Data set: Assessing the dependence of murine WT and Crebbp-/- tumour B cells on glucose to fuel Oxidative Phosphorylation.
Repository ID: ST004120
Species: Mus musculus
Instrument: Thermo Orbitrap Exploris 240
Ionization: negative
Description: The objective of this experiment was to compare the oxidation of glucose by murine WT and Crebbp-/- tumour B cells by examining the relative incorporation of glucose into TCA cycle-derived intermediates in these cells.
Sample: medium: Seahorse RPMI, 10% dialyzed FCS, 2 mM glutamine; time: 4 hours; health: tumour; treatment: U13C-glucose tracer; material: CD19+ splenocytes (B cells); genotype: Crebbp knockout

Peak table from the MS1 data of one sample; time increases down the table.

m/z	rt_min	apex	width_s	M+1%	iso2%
115.004	1.65	4.0e5	23	-	-
139.007	1.65	3.8e5	33	-	-
189.077	1.65	1.1e5	14	-	-
164.035	1.65	8.8e4	21	-	-
203.056	1.65	7.3e4	13	-	-
174.077	1.65	6.4e4	16	-	-
100.004	1.65	5.0e4	51	-	-
527.407	1.65	3.9e4	6	-	-
140.072	1.66	3.5e5	18	8	-
98.967	1.66	7.7e4	25	-	-
184.109	1.66	7.0e4	21	-	-
116.072	1.66	5.0e4	30	-	-
192.103	1.66	3.7e4	18	-	-
90.971	1.68	2.1e5	19	-	-
195.997	1.68	4.0e4	15	-	-
119.035	1.70	8.4e4	22	-	-
92.035	1.70	5.3e4	35	-	-
126.056	1.70	3.9e4	52	-	-
167.071	1.70	3.8e4	10	-	-
245.067	1.70	3.7e4	6	-	-
161.046	1.71	2.3e5	22	-	-
73.030	1.73	5.8e5	30	-	-
147.030	1.73	1.2e5	16	-	-
255.226	1.73	9.0e4	11	-	-
380.186	1.73	5.6e4	13	-	-
395.090	1.73	4.0e4	12	-	-
239.067	1.73	3.8e4	21	-	-
118.051	1.74	9.5e4	19	-	-
191.035	1.74	8.0e4	19	-	-
308.057	1.74	7.8e4	17	-	-
127.051	1.74	6.0e4	25	-	-
130.051	1.74	5.0e4	15	-	-
130.087	1.74	4.2e4	21	-	-
724.486	1.74	3.9e4	4	-	-
170.997	1.76	6.6e5	19	-	-
172.958	1.76	1.4e5	11	-	-
632.256	1.76	1.3e5	30	-	-
167.054	1.76	9.0e4	35	-	-
143.916	1.76	8.3e4	6	-	-
240.022	1.76	8.0e4	18	-	-
206.047	1.77	4.3e5	46	8	-
133.051	1.77	1.2e5	20	-	-
166.058	1.77	7.1e4	20	-	-
199.038	1.77	3.7e4	5	-	-
355.098	1.79	2.2e5	40	-	-
93.001	1.79	1.1e5	31	-	-
505.151	1.79	4.7e4	35	-	-
156.943	1.79	4.2e4	13	-	-
305.994	1.80	5.2e4	19	-	-
93.019	1.80	5.1e4	16	-	-
633.259	1.80	3.9e4	12	-	-
421.168	1.82	1.3e5	42	-	-
266.038	1.82	7.0e4	18	-	-
272.019	1.85	9.9e4	35	-	-
378.146	1.85	8.8e4	44	-	-
379.138	1.85	5.8e4	19	-	-
250.037	1.86	1.5e5	43	-	-
183.077	1.86	1.4e5	16	-	-
290.029	1.86	7.1e4	42	-	-
839.564	1.86	5.6e4	52	-	-
122.968	1.86	5.4e4	40	-	-
283.260	1.88	9.9e4	11	-	-
858.522	1.90	4.4e4	36	-	-
339.254	1.90	3.9e4	14	-	-
556.326	1.91	4.7e5	5	25	-
584.357	1.91	3.4e5	5	36	-
83.025	1.91	1.5e5	4	-	-
255.226	1.91	7.7e4	6	-	-
166.051	1.91	6.1e4	15	-	-
125.024	1.91	3.8e4	50	-	-
93.035	1.93	3.3e5	29	-	-
832.512	1.93	4.6e4	9	-	-
107.050	1.93	3.8e4	14	-	-
170.997	1.94	4.8e5	4	-	-
92.022	1.94	8.1e4	25	-	-
93.019	1.94	6.5e4	11	-	-
149.001	1.94	4.0e4	22	-	-
165.041	1.96	2.6e5	4	-	-
298.943	1.96	3.8e4	9	-	-
165.058	1.97	1.4e5	17	-	-
448.364	1.97	5.4e4	19	-	-
80.965	1.99	5.9e5	7	-	-
149.108	2.00	5.5e5	5	-	-
77.013	2.00	5.0e5	32	-	-
312.011	2.00	7.6e4	30	-	-
121.041	2.00	4.7e4	39	-	-
861.550	2.00	4.2e4	15	-	-
836.542	2.02	8.0e4	33	-	-
357.047	2.02	6.8e4	16	-	-
78.919	2.02	4.0e4	20	-	-
787.533	2.03	9.2e4	46	-	-
806.498	2.03	6.4e4	31	-	-
71.014	2.05	1.5e5	7	-	-
220.062	2.05	1.1e5	23	-	-
811.532	2.05	6.2e4	47	68	-
98.025	2.06	4.3e5	15	-	-
165.058	2.06	1.2e5	10	-	-
527.132	2.06	4.6e4	31	-	-
314.140	2.06	3.8e4	7	-	-
149.108	2.08	6.3e5	5	-	-
